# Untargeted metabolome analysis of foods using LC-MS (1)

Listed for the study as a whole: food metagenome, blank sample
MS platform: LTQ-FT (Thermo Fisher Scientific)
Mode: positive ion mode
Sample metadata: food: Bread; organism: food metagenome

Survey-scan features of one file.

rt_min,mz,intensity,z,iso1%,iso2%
26.17,455.115,3.3e4,1,20,-
26.17,433.133,1.9e4,-,-,-
26.17,507.169,1.2e4,-,-,-
26.22,705.285,2.1e4,-,-,-
26.33,286.103,1.7e4,-,-,-
26.33,311.073,1.0e4,-,-,-
26.42,454.170,1.4e4,1,32,-
26.42,843.093,9.5e3,-,-,-
26.46,556.363,9.0e3,-,-,-
26.51,166.086,4.9e4,1,8,-
26.59,220.118,1.3e4,-,-,-
26.59,363.125,1.2e4,-,-,-
26.59,385.196,1.1e4,1,37,-
26.97,433.133,1.8e4,1,21,-
27.46,359.180,1.1e4,-,-,-
27.56,363.125,2.2e4,-,-,-
27.82,199.988,9.9e3,-,-,-
27.82,360.149,8.3e3,-,-,-
27.97,326.537,8.2e3,-,-,-
28.01,242.099,1.4e4,-,-,-
28.05,220.118,8.0e4,1,9,-
28.05,461.210,4.5e4,1,21,-
28.05,265.175,1.5e4,-,-,-
28.05,964.815,8.4e3,-,-,-
28.26,384.114,2.8e4,1,16,-
28.30,351.095,1.2e4,-,-,-
28.39,356.119,8.4e3,-,-,-
28.47,312.130,8.7e4,1,12,-
28.47,737.269,3.9e4,1,35,-
28.47,754.295,1.7e4,-,-,-
28.47,719.257,1.4e4,-,-,-
28.47,433.134,1.0e4,-,-,-
28.52,579.813,1.3e4,-,-,-
28.52,579.563,9.8e3,2,115,-
28.62,498.537,6.3e4,2,54,-
28.62,498.788,6.0e4,-,-,-
28.62,399.232,2.6e4,-,-,-
28.62,539.301,1.8e4,-,-,-
28.62,613.829,9.2e3,-,-,-
28.62,562.950,9.0e3,-,-,-
28.62,325.210,8.2e3,-,-,-
29.22,577.491,4.1e4,-,-,-
29.22,577.692,3.5e4,-,-,-
29.22,721.611,3.2e4,-,-,-
29.22,577.291,2.9e4,-,-,-
29.22,721.859,2.4e4,-,-,-
29.31,641.087,9.4e4,-,-,-
29.31,681.099,9.2e4,-,-,-
29.31,545.080,7.1e4,-,-,-
29.31,513.071,6.2e4,-,-,-
29.31,680.848,6.1e4,2,108,-
29.31,545.281,5.0e4,-,-,-
29.31,544.880,4.4e4,-,-,-
29.31,854.111,3.7e4,-,-,-
29.31,681.600,3.2e4,-,-,-
29.31,853.443,3.1e4,1,79,-
29.31,516.971,1.0e4,-,-,-
29.31,251.139,8.8e3,-,-,-
29.39,448.451,7.4e4,-,-,-
29.39,799.427,5.1e4,3,163,-
29.39,480.661,4.9e4,-,-,-
29.39,517.717,2.0e4,-,-,-
29.39,629.162,1.6e4,-,-,-
29.39,561.197,1.2e4,-,-,-
29.39,839.162,9.9e3,-,-,-
29.39,610.566,8.9e3,-,-,-
29.47,843.094,1.9e4,-,-,-
29.47,562.949,1.8e4,-,-,-
29.47,614.737,1.7e4,-,-,-
29.47,612.645,1.6e4,-,-,-
29.47,964.822,1.6e4,-,-,-
29.47,959.675,1.4e4,-,-,-
29.47,1120.609,1.2e4,-,-,-
29.47,613.689,9.2e3,-,-,-
29.54,612.075,4.7e4,-,-,-
29.54,611.825,3.4e4,2,92,-
29.54,962.242,1.5e4,-,-,-
29.54,748.637,1.3e4,-,-,-
29.63,470.027,1.1e5,2,49,-
29.63,626.365,5.1e4,3,98,-
29.63,376.424,4.8e4,-,-,-
29.63,376.223,4.5e4,-,-,-
29.63,469.677,3.8e4,-,-,-
29.63,489.861,2.3e4,-,-,-
29.63,457.651,2.2e4,-,-,-
29.63,555.057,1.7e4,-,-,-
29.63,675.749,8.0e3,-,-,-
29.71,425.040,1.1e5,-,-,-
29.71,424.840,8.6e4,-,-,-
29.71,571.562,7.0e4,-,-,-
29.71,707.394,6.6e4,3,108,-
29.71,571.310,5.9e4,2,70,-
29.71,531.550,5.6e4,-,-,-
29.80,768.305,3.6e4,-,-,-
29.80,604.241,9.5e3,-,-,-
30.36,750.351,2.6e4,-,-,-
30.43,496.271,6.0e4,-,-,-
30.43,496.019,4.1e4,2,85,-
30.43,201.075,1.5e4,-,-,-
30.43,496.772,1.4e4,-,-,-
30.43,1120.609,8.8e3,-,-,-
30.61,751.350,8.7e3,-,-,-
30.74,450.159,3.6e4,-,-,-
30.74,455.115,2.5e4,-,-,-
30.74,474.173,2.1e4,1,24,-
30.74,271.081,1.4e4,-,-,-
30.74,613.837,1.3e4,-,-,-
30.82,566.567,2.9e4,-,-,-
30.82,436.342,9.6e3,-,-,-
30.90,748.644,1.0e4,-,-,-
31.05,530.908,5.0e4,-,-,-
31.13,530.705,3.9e4,-,-,-
31.13,531.308,2.5e4,-,-,-
31.13,442.591,2.5e4,-,-,-
31.13,663.382,2.0e4,-,-,-
31.13,477.520,1.0e4,-,-,-
31.13,610.562,8.3e3,-,-,-
31.23,610.865,9.6e4,-,-,-
31.23,610.666,7.9e4,-,-,-
31.23,611.065,5.4e4,-,-,-
31.23,610.463,4.7e4,-,-,-
31.23,413.191,1.4e4,-,-,-
31.23,677.016,9.4e3,-,-,-
31.23,747.092,8.7e3,-,-,-
31.32,588.298,7.6e4,1,31,-
31.32,560.318,1.0e4,-,-,-
31.32,562.071,9.7e3,-,-,-
31.32,685.363,9.5e3,3,110,-
31.39,450.160,4.5e4,1,19,-
31.39,271.081,2.4e4,-,-,-
31.39,514.278,1.4e4,-,-,-
31.39,1124.113,8.1e3,-,-,-
31.46,723.608,5.2e4,-,-,-
31.46,251.139,4.8e4,-,-,-
31.46,514.530,2.2e4,-,-,-
31.46,286.176,1.5e4,-,-,-
31.67,321.117,1.5e4,-,-,-
31.75,678.849,1.9e4,-,-,-
31.75,679.015,1.4e4,-,-,-
31.83,555.303,4.3e4,2,35,-
31.83,555.053,3.9e4,2,80,-
31.83,814.622,2.9e4,-,-,-
31.83,367.149,2.8e4,-,-,-
31.83,814.419,2.8e4,-,-,-
31.83,814.821,2.3e4,-,-,-
31.83,814.219,1.2e4,-,-,-
31.92,750.349,5.8e4,1,41,-
31.92,672.337,1.6e4,2,74,-
32.00,618.326,7.0e4,3,105,-
32.00,688.374,3.4e4,-,-,-
32.00,485.279,3.3e4,-,-,-
32.00,605.847,2.4e4,-,-,-
32.00,631.815,2.2e4,2,104,-
32.00,632.070,2.0e4,-,-,-
32.00,659.349,1.3e4,-,-,-
32.00,563.831,1.1e4,-,-,-
32.10,485.079,4.4e4,-,-,-
32.10,595.933,1.8e4,-,-,-
32.19,563.520,6.0e4,-,-,-
32.19,591.557,4.0e4,2,38,-
32.19,591.307,3.9e4,-,-,-
32.19,677.025,1.1e4,-,-,-
32.27,595.853,1.0e5,-,-,-
32.27,476.683,9.5e4,-,-,-
32.27,477.084,8.8e4,-,-,-
32.27,595.603,7.4e4,-,-,-
32.27,477.285,3.8e4,-,-,-
32.27,397.571,3.6e4,-,-,-
32.27,397.405,2.3e4,-,-,-
32.35,551.044,5.2e4,2,36,-
32.35,550.793,4.2e4,2,91,-
32.35,788.070,1.6e4,3,107,-
32.35,678.851,1.5e4,2,82,-
32.35,715.121,1.4e4,-,-,-
32.43,714.623,4.5e4,-,-,-
32.43,567.699,4.5e4,-,-,-
32.43,567.897,3.8e4,-,-,-
32.43,572.103,3.4e4,-,-,-
32.43,714.374,3.1e4,2,74,-
32.43,600.109,3.1e4,-,-,-
32.43,571.901,3.0e4,-,-,-
32.43,734.056,2.2e4,3,109,-
32.43,788.746,1.2e4,-,-,-
32.51,680.038,9.1e4,3,121,-
32.51,668.607,7.4e4,2,98,-
32.51,535.288,7.0e4,-,-,-
32.51,535.087,5.8e4,-,-,-
32.51,511.032,5.7e4,-,-,-
32.51,535.487,5.1e4,-,-,-
32.51,709.371,4.2e4,-,-,-
32.51,391.284,3.9e4,1,28,-
32.51,535.688,3.6e4,-,-,-
32.51,709.618,3.3e4,-,-,-
32.51,567.498,3.0e4,-,-,-
32.51,891.477,2.8e4,-,-,-
32.51,959.681,2.0e4,-,-,-
32.51,679.103,1.6e4,-,-,-
32.51,673.220,1.3e4,-,-,-
32.51,560.755,9.5e3,-,-,-
32.58,470.868,9.4e4,-,-,-
32.58,502.877,8.8e4,-,-,-
32.58,503.077,7.0e4,-,-,-
32.58,502.676,6.7e4,-,-,-
32.58,985.107,6.5e4,-,-,-
32.58,820.922,6.3e4,3,111,-
32.58,984.904,5.2e4,-,-,-
32.58,635.344,4.9e4,-,-,-
32.58,503.280,3.9e4,-,-,-
32.58,591.806,3.6e4,-,-,-
32.58,471.068,3.6e4,-,-,-
32.58,837.792,2.9e4,-,-,-
32.58,613.846,2.9e4,-,-,-
32.58,962.238,1.9e4,-,-,-
32.58,615.790,1.6e4,-,-,-
32.58,1127.624,1.4e4,-,-,-
32.58,562.069,1.2e4,-,-,-
32.58,841.125,1.2e4,-,-,-
32.58,483.068,1.1e4,-,-,-
32.58,519.211,9.4e3,-,-,-
32.58,517.346,8.7e3,-,-,-
32.66,682.609,7.3e4,2,47,-
32.66,821.089,7.0e4,-,-,-
32.66,546.289,6.2e4,-,-,-
32.66,673.652,6.1e4,3,121,-
32.66,682.359,6.1e4,2,97,-
32.66,985.304,5.9e4,-,-,-
32.66,821.424,4.6e4,-,-,-
32.66,546.490,4.5e4,-,-,-
32.66,635.592,4.1e4,-,-,-
32.66,985.509,3.4e4,-,-,-
32.66,546.090,3.2e4,-,-,-
32.66,635.092,3.2e4,-,-,-
32.66,546.690,2.4e4,-,-,-
32.66,985.709,2.2e4,-,-,-
32.66,674.483,1.4e4,-,-,-
32.66,1124.105,1.2e4,-,-,-
32.66,576.055,1.0e4,-,-,-
32.74,713.717,2.7e4,3,66,-
32.84,535.793,5.3e4,2,34,-
32.84,535.544,4.4e4,2,78,-
32.84,706.341,2.4e4,-,-,-
32.84,551.543,1.8e4,-,-,-
32.84,748.642,1.5e4,-,-,-
32.84,479.114,1.2e4,-,-,-
33.02,506.026,1.0e4,-,-,-
33.02,520.712,9.9e3,-,-,-
33.11,680.799,9.7e4,2,53,-
33.11,681.047,7.2e4,-,-,-
33.11,680.549,5.2e4,1,48,-
33.11,544.841,4.6e4,-,-,-
33.11,545.042,4.5e4,-,-,-
33.11,545.244,2.5e4,-,-,-
33.11,635.303,1.9e4,-,-,-
33.11,907.391,1.6e4,-,-,-
33.20,524.303,8.3e4,-,-,-
33.20,655.125,4.8e4,-,-,-
33.20,544.641,3.7e4,-,-,-
33.20,524.706,3.6e4,-,-,-
33.20,714.052,1.3e4,-,-,-
33.20,615.241,1.2e4,-,-,-
33.28,205.097,8.1e4,-,-,-
33.28,654.878,5.0e4,-,-,-
33.28,403.218,2.6e4,-,-,-
33.28,497.175,1.6e4,-,-,-
33.28,541.203,1.5e4,-,-,-
33.36,537.179,3.4e4,-,-,-
33.36,571.213,2.9e4,-,-,-
33.36,478.966,1.7e4,-,-,-
33.36,316.186,9.6e3,-,-,-
33.43,677.017,1.5e4,-,-,-
33.51,463.142,6.5e4,-,-,-
33.51,746.725,3.5e4,3,187,-
33.51,962.235,2.1e4,-,-,-
33.51,423.150,1.8e4,-,-,-
33.51,713.376,1.5e4,-,-,-
33.51,479.118,1.3e4,-,-,-
33.59,458.187,5.1e4,-,-,-
33.59,486.218,1.6e4,-,-,-
33.59,518.836,1.2e4,-,-,-
33.59,755.222,1.0e4,-,-,-
33.59,520.335,9.3e3,-,-,-
33.66,607.148,9.3e4,1,22,-
33.66,310.113,9.1e4,-,-,-
33.66,706.337,9.0e4,1,37,-
33.66,275.076,8.0e4,-,-,-
33.66,602.193,5.0e4,-,-,-
33.66,681.184,3.9e4,-,-,-
33.66,204.086,1.3e4,-,-,-
33.66,324.129,8.4e3,-,-,-
33.66,441.160,8.2e3,-,-,-
33.74,652.539,5.7e4,-,-,-
33.74,652.288,5.6e4,2,66,-
33.74,648.344,4.4e4,-,-,-
33.74,652.039,3.9e4,-,-,-
33.74,524.542,3.1e4,-,-,-
33.74,315.068,2.7e4,-,-,-
33.74,522.031,2.6e4,-,-,-
33.74,522.234,2.6e4,-,-,-
33.74,338.144,2.3e4,-,-,-
33.74,967.417,1.7e4,-,-,-
33.82,750.204,1.9e4,-,-,-
33.82,673.213,1.5e4,-,-,-
33.82,521.831,1.5e4,-,-,-
33.82,670.687,1.4e4,-,-,-
33.91,299.161,9.7e4,2,29,-
33.91,597.316,2.8e4,-,-,-
33.91,648.088,2.7e4,2,97,-
33.91,748.059,1.7e4,-,-,-
33.91,532.222,1.6e4,-,-,-
33.98,755.645,1.9e4,-,-,-
33.98,755.398,1.8e4,-,-,-
34.06,670.364,1.7e4,-,-,-
34.11,792.025,2.8e4,-,-,-
34.11,708.052,2.7e4,-,-,-
34.11,792.355,1.6e4,-,-,-
34.11,632.336,1.3e4,-,-,-
34.19,367.123,5.3e4,-,-,-
34.19,675.743,3.0e4,-,-,-
34.19,617.345,1.6e4,-,-,-
34.19,846.063,9.2e3,-,-,-
34.28,389.105,9.7e4,1,14,-
34.28,349.113,6.1e4,1,10,-
34.28,755.218,5.2e4,-,-,-
34.28,412.182,3.2e4,-,-,-
34.28,405.079,2.5e4,-,-,-
34.28,398.167,2.0e4,-,-,-
34.44,336.192,7.0e4,-,-,-
34.44,477.521,5.4e4,-,-,-
34.44,728.007,4.6e4,-,-,-
34.44,704.441,1.8e4,-,-,-
34.44,563.832,1.8e4,-,-,-
34.44,265.155,1.1e4,-,-,-
34.53,342.176,3.2e4,-,-,-
34.53,791.386,2.6e4,-,-,-
34.61,710.359,8.8e4,-,-,-
34.61,782.715,3.4e4,-,-,-
34.70,841.116,1.4e4,-,-,-
34.70,594.972,1.1e4,-,-,-
34.74,358.197,4.2e4,-,-,-
34.74,893.453,3.6e4,-,-,-
34.74,747.092,1.8e4,-,-,-
34.74,1127.635,1.4e4,-,-,-
34.82,750.204,2.0e4,-,-,-
34.82,325.210,8.2e3,-,-,-
34.90,557.906,4.9e4,-,-,-
34.90,614.737,2.2e4,-,-,-
34.99,656.614,6.6e4,-,-,-
34.99,450.508,2.7e4,-,-,-
34.99,547.296,2.6e4,-,-,-
34.99,547.047,2.4e4,2,68,-
34.99,172.169,9.6e3,-,-,-
35.08,602.351,8.5e4,-,-,-
35.08,964.820,2.3e4,-,-,-
35.17,729.404,1.7e4,-,-,-
35.17,562.071,1.3e4,-,-,-
35.26,546.659,1.1e5,-,-,-
35.26,856.038,6.7e4,-,-,-
35.26,707.549,2.1e4,-,-,-
35.34,918.456,3.2e4,-,-,-
35.34,675.739,1.7e4,-,-,-
35.43,751.648,6.8e4,-,-,-
35.43,755.362,6.3e4,-,-,-
35.43,791.904,5.4e4,-,-,-
35.43,959.679,1.9e4,-,-,-
35.51,594.840,9.9e4,-,-,-
35.51,751.400,9.2e4,2,62,-
35.51,594.588,7.4e4,-,-,-
35.51,819.401,5.1e4,-,-,-
35.51,792.782,5.0e4,-,-,-
35.51,737.396,2.3e4,-,-,-
35.51,517.282,9.2e3,-,-,-
35.59,710.632,1.1e5,2,128,-
35.59,618.314,8.0e4,-,-,-
35.59,588.245,4.6e4,-,-,-
35.59,947.841,2.7e4,-,-,-
35.59,560.320,2.2e4,-,-,-
35.59,841.133,1.5e4,-,-,-
35.69,538.318,4.9e4,-,-,-
35.69,728.886,1.2e4,-,-,-
35.77,690.592,3.3e4,-,-,-
35.77,959.660,2.6e4,-,-,-
35.77,518.835,1.1e4,-,-,-
35.77,392.283,9.9e3,-,-,-
35.86,638.774,9.4e4,2,49,-
35.86,613.317,9.1e4,-,-,-
35.86,638.524,8.8e4,2,82,-
35.86,431.900,8.0e4,3,85,-
35.86,766.396,6.0e4,2,61,-
35.86,804.151,3.8e4,-,-,-
35.96,246.170,2.5e4,-,-,-
35.96,1122.370,1.7e4,-,-,-
36.05,697.347,8.6e4,-,-,-
36.05,743.404,4.7e4,-,-,-
36.05,671.961,1.4e4,-,-,-
36.14,691.328,8.2e4,-,-,-
36.14,690.827,5.0e4,-,-,-
36.14,190.050,2.0e4,-,-,-
36.24,595.297,3.6e4,-,-,-
36.50,651.152,1.0e5,-,-,-
36.50,760.663,9.7e4,-,-,-
